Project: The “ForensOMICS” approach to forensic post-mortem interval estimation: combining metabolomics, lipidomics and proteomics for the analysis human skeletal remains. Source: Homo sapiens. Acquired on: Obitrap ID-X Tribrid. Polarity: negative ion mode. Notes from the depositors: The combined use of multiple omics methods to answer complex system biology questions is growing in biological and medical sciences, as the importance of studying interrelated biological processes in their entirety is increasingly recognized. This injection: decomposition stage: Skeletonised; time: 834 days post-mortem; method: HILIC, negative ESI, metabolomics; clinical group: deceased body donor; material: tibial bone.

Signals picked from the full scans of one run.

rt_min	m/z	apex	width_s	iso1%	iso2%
8.59	727.523	3.2e4	4	-	-
8.60	662.547	1.5e5	5	35	33
8.60	654.566	1.2e5	5	51	-
8.60	994.593	8.8e4	4	50	-
8.60	749.603	8.4e4	5	46	-
8.60	840.469	6.0e4	51	-	-
8.60	644.536	5.2e4	5	57	50
8.60	848.590	3.9e4	4	52	-
8.60	1062.580	3.4e4	4	-	-
8.60	988.576	2.9e4	3	-	-
8.60	857.670	6.4e4	7	55	-
8.60	741.565	5.5e4	9	-	-
8.60	827.621	3.8e4	3	53	-
8.60	714.415	3.0e4	15	-	-
8.60	763.679	2.8e4	8	-	-
8.61	686.591	1.4e5	5	50	12
8.61	745.587	7.7e4	13	-	-
8.61	740.564	3.4e4	4	-	-
8.61	706.817	3.2e4	30	-	-
8.62	676.563	8.8e4	6	57	-
8.62	622.539	5.4e4	7	47	-
8.62	911.642	5.4e4	5	49	-
8.62	826.637	4.8e4	5	-	-
8.62	543.440	3.4e4	6	-	-
8.63	875.682	7.0e4	6	-	-
8.63	751.605	4.2e4	6	-	-
8.63	811.567	4.0e4	11	60	-
8.63	857.557	3.1e4	14	-	-
8.63	703.581	2.9e4	4	-	-
8.64	645.616	1.2e5	5	45	-
8.64	662.570	1.0e5	9	48	-
8.65	652.542	6.8e4	8	-	-
8.65	923.713	3.1e4	11	-	-
8.66	653.545	1.3e5	6	32	-
8.66	750.531	6.7e4	5	63	-
8.66	677.617	4.5e4	9	-	-
8.66	949.730	3.9e4	12	-	-
8.66	700.410	3.2e4	49	-	-
8.67	769.253	4.0e4	5	-	-
8.67	914.782	3.2e4	4	-	-
8.67	494.833	3.2e4	22	-	-
8.67	775.552	2.9e4	6	-	-
8.68	668.464	6.5e4	5	39	26
8.68	695.482	4.1e4	6	-	-
8.70	678.557	6.8e4	9	-	-
8.70	944.662	6.5e4	6	-	-
8.70	885.627	5.8e4	5	44	-
8.71	866.645	1.2e5	5	-	-
8.71	688.586	1.0e5	9	-	-
8.71	648.555	3.1e4	6	-	-
8.71	440.284	3.1e4	53	-	-
8.71	680.558	2.9e4	8	-	-
8.71	852.572	3.3e4	5	-	-
8.71	859.575	2.9e4	12	-	-
8.71	888.461	2.9e4	30	-	-
8.73	670.596	1.4e5	5	49	13
8.73	733.589	7.9e4	5	47	-
8.73	770.567	6.1e4	6	68	-
8.74	830.579	4.7e4	4	-	-
8.74	739.622	3.7e4	5	-	-
8.75	974.729	7.2e4	5	87	-
8.75	679.561	4.8e4	14	-	-
8.75	813.588	4.5e4	5	68	-
8.75	491.399	3.0e4	11	-	-
8.75	845.664	2.8e4	3	-	-
8.76	763.456	5.5e4	69	-	-
8.76	659.520	3.0e4	5	-	-
8.77	494.202	6.3e4	5	34	-
8.77	637.538	6.2e4	5	53	-
8.78	846.619	8.1e4	5	62	-
8.79	611.522	5.3e4	5	47	-
8.79	632.536	4.9e4	4	-	-
8.79	725.603	4.0e4	6	61	-
8.79	713.590	3.4e4	4	-	-
8.79	703.561	3.3e4	5	67	-
8.80	708.612	1.6e5	5	56	-
8.80	624.554	1.3e5	5	41	-
8.80	698.583	1.0e5	5	-	-
8.80	642.565	7.5e4	5	44	-
8.80	633.502	5.1e4	7	-	-
8.80	803.601	4.3e4	4	-	-
8.80	992.636	2.9e4	14	-	-
8.81	614.526	6.5e4	5	42	34
8.81	785.648	3.3e4	4	-	-
8.81	732.588	3.0e4	8	-	-
8.82	700.582	3.2e4	9	59	94
8.83	846.664	1.4e5	6	60	28
8.83	629.545	1.2e5	5	42	-
8.83	726.532	9.4e4	5	56	-
8.83	673.391	6.6e4	83	-	-
8.83	721.409	6.2e4	66	-	-
8.83	872.679	5.9e4	4	49	-
8.83	886.459	5.1e4	19	-	-
8.83	742.617	4.8e4	7	56	-
8.83	887.461	4.7e4	12	-	-
8.83	680.543	4.3e4	4	52	-
8.83	699.587	4.3e4	12	-	-
8.83	607.324	3.6e4	32	-	-
8.84	672.567	8.7e4	5	67	35
8.84	789.473	3.9e4	72	-	-
8.85	682.596	1.3e5	6	45	-
8.85	1006.692	5.6e4	5	69	-
8.85	708.824	5.3e4	10	-	-
8.86	609.555	1.6e5	5	43	-
8.86	1084.707	8.0e4	5	98	-
8.86	764.453	6.7e4	37	-	-
8.87	712.607	5.0e4	5	-	-
8.87	705.533	4.5e4	5	-	-
8.87	1152.694	3.9e4	5	48	-
8.87	723.532	3.3e4	5	-	-
8.88	656.581	1.6e5	5	46	-
8.88	599.526	6.4e4	5	56	-
8.88	626.545	4.5e4	5	-	-
8.88	1000.746	3.5e4	8	-	-
8.89	646.552	9.6e4	5	51	-
8.89	716.580	3.7e4	2	-	-
8.90	980.676	4.5e4	6	52	-
8.91	421.278	3.6e4	17	-	-
8.92	1058.692	5.2e4	6	78	-
8.93	844.631	3.7e4	10	-	-
8.94	614.526	1.2e5	5	46	36
8.94	641.545	5.9e4	5	-	-
8.94	881.663	5.2e4	6	54	-
8.94	744.633	3.9e4	4	-	-
8.95	658.552	1.2e5	5	45	40
8.95	958.676	4.2e4	4	54	-
8.95	676.562	4.0e4	9	-	-
8.96	686.591	8.8e4	5	44	-
8.96	739.535	3.1e4	8	-	-
8.96	377.242	3.0e4	4	-	-
8.97	847.643	1.5e5	5	71	-
8.97	987.628	1.2e5	5	54	21
8.97	1055.615	9.0e4	5	-	-
8.97	1129.620	7.0e4	5	-	-
8.97	1123.603	6.1e4	5	59	-
8.97	733.438	5.2e4	11	-	-
8.97	1191.588	4.4e4	5	56	-
8.97	644.379	3.8e4	27	-	-
8.97	973.660	3.6e4	13	-	-
8.97	685.570	3.3e4	5	-	-
8.97	840.652	3.0e4	3	-	-
8.97	782.560	3.0e4	6	-	-
8.97	874.661	2.9e4	9	-	-
8.98	1061.632	1.4e5	4	51	16
8.98	797.646	7.8e4	5	64	-
8.98	983.616	6.3e4	5	46	44
8.98	550.496	4.3e4	4	-	-
8.98	618.350	3.4e4	88	-	-
8.98	377.299	3.1e4	28	-	-
8.98	915.629	7.8e4	5	70	45
8.98	1051.603	4.3e4	5	57	46
8.98	654.564	4.0e4	6	-	-
9.00	761.569	1.4e5	5	60	-
9.00	612.554	1.2e5	5	60	-
9.00	876.674	9.1e4	5	-	-
9.00	849.643	7.0e4	7	47	-
9.00	676.586	6.5e4	6	43	-
9.00	1056.619	4.6e4	6	-	-
9.00	1197.607	4.3e4	5	-	-
9.00	858.573	4.0e4	20	-	-
9.00	666.558	3.8e4	8	58	-
9.00	1130.623	3.2e4	6	-	-
9.00	972.657	5.4e4	10	-	-
9.00	931.754	4.4e4	5	64	-
9.00	1119.589	2.8e4	5	-	-
9.01	765.622	1.3e5	5	58	-
9.01	733.562	8.4e4	6	59	-
9.01	469.126	2.8e4	83	-	-
9.02	821.627	1.3e5	6	44	48
9.02	889.614	6.6e4	5	-	-
9.02	1029.599	6.3e4	6	59	-
9.02	650.570	5.3e4	5	-	-
9.02	1159.723	5.2e4	7	73	35
9.02	811.626	3.6e4	4	-	-
9.02	1025.588	3.4e4	5	51	-
9.02	1165.574	3.0e4	5	-	-
9.03	1035.617	1.0e5	5	47	-
9.03	961.612	1.0e5	6	48	-
9.03	769.620	1.0e5	6	-	-
9.03	691.390	7.6e4	7	49	-
9.03	771.630	7.0e4	5	55	-
9.03	1103.604	4.8e4	6	61	-
9.03	1097.587	4.5e4	5	64	-
9.03	519.476	4.0e4	4	-	-
9.03	891.614	3.7e4	6	-	-
9.03	1056.730	3.6e4	5	68	-
9.03	957.601	3.6e4	6	-	-
9.03	1171.591	3.3e4	3	-	-
9.03	883.686	3.3e4	9	70	-
9.04	577.554	9.4e4	10	34	-
9.05	890.616	3.9e4	4	-	-
9.06	791.639	2.9e4	6	52	-
9.07	551.538	1.0e5	5	41	-
9.07	746.519	8.9e4	4	48	-
9.07	751.407	7.2e4	21	-	-
9.07	606.322	5.1e4	34	-	-
9.07	747.605	5.0e4	6	-	-
9.07	770.624	5.0e4	6	-	-
9.07	626.570	4.4e4	4	-	-
9.07	659.632	4.1e4	6	-	-
9.07	377.242	3.7e4	9	-	-
9.07	790.402	3.2e4	72	-	-
9.08	684.611	1.2e5	5	43	-
9.08	700.607	1.2e5	5	49	-
9.08	729.622	4.0e4	4	-	-
9.08	799.604	3.0e4	4	-	-
9.10	690.578	6.1e4	5	42	42
9.11	710.362	2.8e4	20	-	-
9.12	951.745	9.4e4	8	66	28
9.12	529.460	7.9e4	5	-	-
9.13	771.669	6.3e4	5	66	-
9.14	785.648	8.5e4	5	51	-
9.15	894.676	9.4e4	5	43	37
9.15	656.581	9.3e4	5	49	-
9.15	758.648	5.8e4	5	-	-
9.15	646.551	5.4e4	5	48	-
9.15	972.693	4.7e4	3	-	-
9.15	748.617	3.9e4	5	-	-
9.15	530.463	2.8e4	4	-	-
9.16	752.409	3.7e4	73	-	-
9.16	674.393	3.5e4	18	-	-
9.16	979.763	3.1e4	15	-	-
9.17	498.913	3.3e4	36	-	-
9.18	922.655	7.9e4	5	51	-
9.19	871.686	8.2e4	5	55	-
9.20	844.637	1.4e5	6	47	43
9.20	765.454	3.1e4	7	-	-
9.20	550.860	2.9e4	11	-	-
9.21	890.689	8.8e4	5	-	-
9.21	1036.746	5.6e4	4	56	-
9.21	686.583	3.7e4	5	67	66
9.21	991.637	3.3e4	19	-	-
9.21	512.876	2.9e4	25	-	-
9.22	860.688	1.2e5	5	27	-
9.22	696.612	7.4e4	6	41	-
9.22	670.552	3.9e4	5	-	-
9.22	964.629	3.7e4	8	-	-
9.22	608.319	2.9e4	46	-	-
9.23	818.625	1.4e5	5	58	39
9.23	762.454	1.0e5	73	-	-
9.23	685.422	9.0e4	77	-	-
9.23	1004.720	7.0e4	4	70	-
9.23	799.592	3.6e4	4	-	-
9.23	910.682	3.4e4	18	-	-
9.23	1011.685	3.1e4	8	74	-
9.24	726.622	1.6e5	9	43	14
9.24	896.641	7.9e4	6	55	-
9.24	640.622	5.5e4	6	44	-
9.24	841.471	4.9e4	18	-	-
9.24	670.596	4.6e4	6	-	-
9.24	652.586	4.1e4	4	-	-
9.24	832.449	3.2e4	29	-	-
9.24	833.450	2.9e4	9	-	-
9.25	716.593	9.6e4	9	-	-
9.25	794.610	3.1e4	9	-	-
9.26	833.670	1.6e5	6	50	-
9.26	997.672	8.1e4	6	67	-
9.27	977.760	9.5e4	14	-	-
9.27	787.663	6.9e4	5	59	-
9.27	673.647	4.8e4	6	47	-
9.27	492.896	4.1e4	108	-	-
9.27	622.575	3.7e4	5	-	-
9.27	757.545	2.8e4	12	-	-
9.28	677.582	5.7e4	5	52	-
9.28	771.609	3.2e4	4	-	-
9.28	814.584	1.0e5	5	60	-
9.28	731.613	7.6e4	8	41	-
9.28	668.616	6.5e4	6	40	-
9.28	828.598	5.1e4	6	77	-
9.30	717.597	1.6e5	5	47	-
9.30	654.600	8.3e4	5	59	-
9.30	775.485	5.6e4	39	-	-
9.30	424.909	4.4e4	56	-	-
9.30	706.557	1.6e5	5	42	-
9.30	782.610	1.1e5	6	70	44
9.30	1002.760	8.4e4	8	66	-
9.30	978.764	6.8e4	15	-	-
9.30	600.373	5.3e4	31	-	-
9.30	724.522	4.2e4	4	51	75
9.30	734.582	3.4e4	6	-	-
9.30	651.548	3.2e4	3	-	-
9.30	753.633	3.1e4	7	-	-
9.30	944.621	3.0e4	17	-	-
9.30	992.636	3.0e4	17	-	-
9.31	874.610	8.7e4	34	-	-
9.31	650.570	7.5e4	4	31	-
9.31	729.612	6.3e4	5	58	-
9.31	362.939	5.5e4	113	-	-
9.31	1180.789	3.2e4	4	-	-
9.31	642.834	3.1e4	37	-	-
9.35	913.659	1.7e5	5	53	16
9.35	732.574	1.2e5	5	75	-
9.35	904.705	1.0e5	7	77	-
9.35	981.646	6.7e4	4	46	-
9.35	934.708	4.5e4	6	-	-
9.35	975.628	3.2e4	4	-	-
9.35	1049.633	2.9e4	3	-	-
9.36	698.507	3.6e4	2	-	-
9.36	703.596	3.6e4	4	-	-
9.36	858.665	3.6e4	5	-	-
9.39	751.499	3.4e4	24	-	-
9.40	668.580	1.2e5	5	48	-
9.40	874.595	1.1e5	3	63	-
9.40	942.577	8.5e4	5	-	-
9.40	870.579	5.6e4	5	81	66
9.40	841.618	4.6e4	5	82	-
9.40	810.610	4.0e4	5	-	-
9.40	601.376	2.8e4	11	-	-
9.41	658.555	6.0e4	6	42	-
9.41	1010.563	4.2e4	5	-	-
9.41	757.614	3.9e4	5	-	-
9.41	875.684	3.7e4	4	61	-
9.41	462.878	3.1e4	45	-	-
9.42	948.593	8.6e4	5	65	-
9.42	741.623	8.4e4	5	58	-
9.42	943.580	4.0e4	5	-	-
9.42	938.565	3.7e4	5	-	-
9.42	774.804	3.2e4	23	-	-
9.42	1016.580	3.0e4	4	-	-
9.43	731.593	5.1e4	5	41	-
9.45	1011.685	5.9e4	5	53	-
9.46	796.628	3.8e4	8	-	-
9.46	687.663	2.9e4	6	-	-
9.46	477.341	2.8e4	13	-	-
9.48	729.643	1.7e5	8	30	-
9.48	572.430	3.4e4	6	-	-
9.48	798.424	3.3e4	14	-	-
9.49	730.609	4.9e4	6	-	-
9.49	667.605	2.9e4	13	-	-
9.49	842.617	2.8e4	5	-	-
9.50	740.638	7.7e4	6	46	-
9.50	841.471	3.7e4	20	-	-
9.51	874.695	6.7e4	5	39	-
9.51	1008.707	6.5e4	6	59	-
9.51	824.607	6.0e4	6	-	-
9.52	630.557	1.3e5	5	52	28
9.52	1086.725	1.1e5	5	65	29
9.52	778.614	5.4e4	5	-	-
9.52	657.576	4.8e4	5	48	-
9.52	1154.711	3.7e4	5	-	-
9.52	512.876	3.0e4	11	-	-
9.52	534.282	2.8e4	57	-	-
9.53	1061.758	1.1e5	5	63	37
9.54	1016.775	1.0e5	5	81	-
9.54	832.642	5.6e4	5	-	-
9.54	760.617	4.6e4	12	-	-
9.55	840.562	9.4e4	94	-	-
9.55	752.599	7.9e4	3	42	-
9.55	799.591	7.3e4	6	-	-
9.55	699.586	6.2e4	7	-	-
9.55	918.721	5.8e4	6	-	-
9.55	770.648	5.3e4	8	61	-
9.55	627.557	4.8e4	5	50	-
9.55	714.547	4.0e4	4	-	-
9.55	783.517	3.8e4	7	74	-
9.55	377.299	3.0e4	53	-	-
9.55	858.572	3.0e4	20	-	-
9.56	695.591	1.3e5	5	46	-
9.56	637.586	1.1e5	4	30	-
9.56	708.611	1.1e5	6	-	-
9.56	681.505	1.0e5	48	-	-
9.56	698.583	7.3e4	7	-	-
9.56	792.577	6.5e4	5	67	-
9.56	694.537	3.7e4	20	-	-
9.56	747.593	3.6e4	6	-	-
9.56	633.341	3.1e4	7	-	-
9.56	494.150	3.0e4	15	-	-
9.56	656.573	2.9e4	9	-	-
9.57	500.848	3.6e4	7	-	-
9.57	723.362	3.5e4	4	-	-
9.60	782.610	6.4e4	5	60	-
9.60	760.524	5.9e4	79	-	-
9.60	731.613	5.3e4	9	-	-
9.60	904.706	4.6e4	5	-	-
9.60	794.610	4.2e4	6	-	-
9.60	568.835	3.2e4	34	-	-
9.60	566.901	2.9e4	3	-	-
9.61	680.580	1.3e5	5	-	-
9.61	672.568	1.2e5	5	45	-
9.61	885.702	7.2e4	5	50	-
9.61	761.596	5.2e4	6	59	-
9.61	668.613	3.2e4	5	-	-
9.61	978.760	2.9e4	23	-	-
9.62	720.570	5.4e4	8	39	-
9.62	670.550	5.0e4	3	-	-
9.62	767.568	4.6e4	6	41	-
9.62	709.566	3.5e4	3	-	-
9.62	694.589	3.0e4	12	-	-
9.64	849.658	1.7e5	5	56	49
9.64	1063.648	1.3e5	5	53	20
9.64	1132.640	3.4e4	6	-	-
9.65	989.643	1.4e5	5	58	-
9.65	917.646	1.0e5	5	53	41
9.65	1125.618	7.0e4	5	63	-
9.65	872.679	6.9e4	5	61	-
9.65	640.586	6.2e4	5	-	-
9.65	985.632	6.2e4	5	68	47
9.65	973.662	5.3e4	12	60	-
9.65	1193.604	5.3e4	5	-	-
9.65	719.566	5.2e4	36	-	-
